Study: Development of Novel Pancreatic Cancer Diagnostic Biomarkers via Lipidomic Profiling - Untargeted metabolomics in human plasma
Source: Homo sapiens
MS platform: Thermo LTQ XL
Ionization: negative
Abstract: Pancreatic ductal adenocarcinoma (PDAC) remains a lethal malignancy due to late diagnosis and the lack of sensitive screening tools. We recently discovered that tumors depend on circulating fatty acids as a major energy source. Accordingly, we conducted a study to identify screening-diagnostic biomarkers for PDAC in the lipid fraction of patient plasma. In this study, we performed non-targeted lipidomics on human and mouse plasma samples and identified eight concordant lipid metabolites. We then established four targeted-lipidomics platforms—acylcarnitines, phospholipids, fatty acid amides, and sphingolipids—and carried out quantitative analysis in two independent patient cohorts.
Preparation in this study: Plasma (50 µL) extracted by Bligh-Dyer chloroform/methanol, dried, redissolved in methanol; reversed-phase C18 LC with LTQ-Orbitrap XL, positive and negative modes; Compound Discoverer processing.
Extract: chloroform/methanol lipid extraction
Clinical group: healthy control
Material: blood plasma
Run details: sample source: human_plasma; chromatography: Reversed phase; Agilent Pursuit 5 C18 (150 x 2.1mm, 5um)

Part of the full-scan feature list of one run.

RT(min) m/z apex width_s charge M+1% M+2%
7.53 140.994 1.4e5 6 - - -
7.53 698.509 9.2e4 4 1 41 -
7.53 495.322 8.1e4 13 - - -
7.53 180.972 7.9e4 6 - - -
7.53 469.322 5.7e4 5 - - -
7.53 343.993 5.3e4 11 - - -
7.53 157.011 5.1e4 4 - - -
7.53 129.975 3.3e4 3 - - -
7.54 110.984 5.4e4 6 - - -
7.54 581.523 4.9e4 5 - - -
7.54 248.959 2.8e4 6 - - -
7.55 724.525 3.0e4 3 - - -
7.56 128.974 4.6e4 5 - - -
7.57 218.971 2.3e4 3 - - -
7.60 812.576 2.8e4 6 1 48 -
7.63 816.570 1.6e4 6 - - -
7.66 775.592 4.7e4 8 1 44 -
7.66 838.592 1.2e4 6 - - -
7.66 91.004 8.9e3 5 - - -
7.69 118.992 1.1e4 67 - - -
7.69 250.144 9.2e3 61 - - -
7.71 778.556 1.7e4 7 - - -
7.72 878.587 2.2e4 10 1 63 -
7.82 91.004 6.5e3 29 - - -
7.84 115.148 6.4e3 12 - - -
7.85 804.572 8.7e4 12 1 48 12
8.00 854.588 5.9e4 9 1 50 15
8.01 115.145 6.4e3 14 - - -
8.14 102.975 4.2e4 11 - - -
8.21 830.586 8.3e4 19 1 49 14
8.29 774.540 1.1e4 7 - - -
8.36 139.007 8.7e3 47 - - -
8.38 248.959 5.0e4 8 - - -
8.38 316.946 1.6e4 6 - - -
8.38 788.576 1.2e4 7 - - -
8.42 818.588 1.2e4 6 - - -
8.44 750.540 3.3e4 11 1 50 -
8.54 856.602 5.6e4 13 1 55 -
8.64 158.978 3.7e4 32 - - -
8.64 790.593 1.2e4 9 - - -
8.70 726.540 2.6e4 8 1 43 -
8.70 157.011 1.8e4 27 - - -
8.70 609.554 1.1e4 3 - - -
8.71 113.989 1.0e4 14 - - -
8.73 248.959 1.1e5 13 - - -
8.73 180.972 9.6e4 17 - - -
8.73 316.946 4.2e4 12 - - -
8.73 384.933 1.1e4 8 - - -
8.74 174.955 1.1e4 10 - - -
8.77 112.985 5.2e5 29 - - -
8.77 840.608 1.9e4 8 - - -
8.77 102.957 1.3e4 12 - - -
8.89 803.624 5.7e4 10 1 48 -
8.92 829.639 2.7e4 25 - - -
8.98 806.587 1.1e4 6 - - -
9.05 832.602 5.0e4 16 1 47 -
9.05 830.643 1.4e4 22 - - -
9.21 855.655 5.3e4 16 1 56 -
9.26 638.570 2.3e4 6 - - -
9.26 218.971 1.9e4 36 - - -
9.26 162.982 1.7e4 199 - - -
9.28 118.992 1.2e4 34 - - -
9.28 139.007 1.2e4 63 - - -
9.44 452.920 1.0e4 6 - - -
9.46 343.993 2.3e4 74 - - -
9.49 858.619 1.5e4 11 - - -
9.52 664.585 1.4e4 7 - - -
9.58 690.601 2.1e4 11 - - -
9.64 817.639 2.5e4 12 1 46 -
9.77 828.653 1.4e4 7 - - -
9.79 854.667 1.3e4 5 - - -
9.80 452.920 1.2e4 7 - - -
9.91 843.655 3.1e4 16 1 54 -
9.94 139.007 1.1e4 12 - - -
10.01 157.011 3.0e4 63 - - -
10.01 174.955 1.9e4 60 - - -
10.01 113.989 1.8e4 62 - - -
10.06 249.963 1.1e4 17 - - -
10.15 248.959 2.5e5 59 - - -
10.15 180.972 1.9e5 60 - - -
10.15 316.946 1.2e5 57 - - -
10.15 384.933 5.0e4 20 - - -
10.15 238.931 2.5e4 20 - - -
10.15 306.918 1.6e4 16 - - -
10.19 112.985 7.4e5 64 - - -
10.19 102.957 3.4e4 24 - - -
10.19 129.975 1.9e4 23 - - -
10.19 452.921 1.8e4 17 - - -
10.19 104.954 1.4e4 6 - - -
10.19 170.944 1.3e4 10 - - -
10.36 831.654 4.8e4 17 1 50 -
10.39 250.143 8.4e3 9 - - -
10.42 102.975 1.0e4 6 - - -
10.46 857.670 7.7e4 32 1 51 15
10.47 128.974 3.1e4 20 - - -
10.49 110.984 4.4e4 20 - - -
10.49 118.992 1.0e4 13 - - -
10.59 172.966 9.6e3 29 - - -
10.60 139.007 1.0e4 22 - - -
10.75 925.656 1.0e4 5 - - -
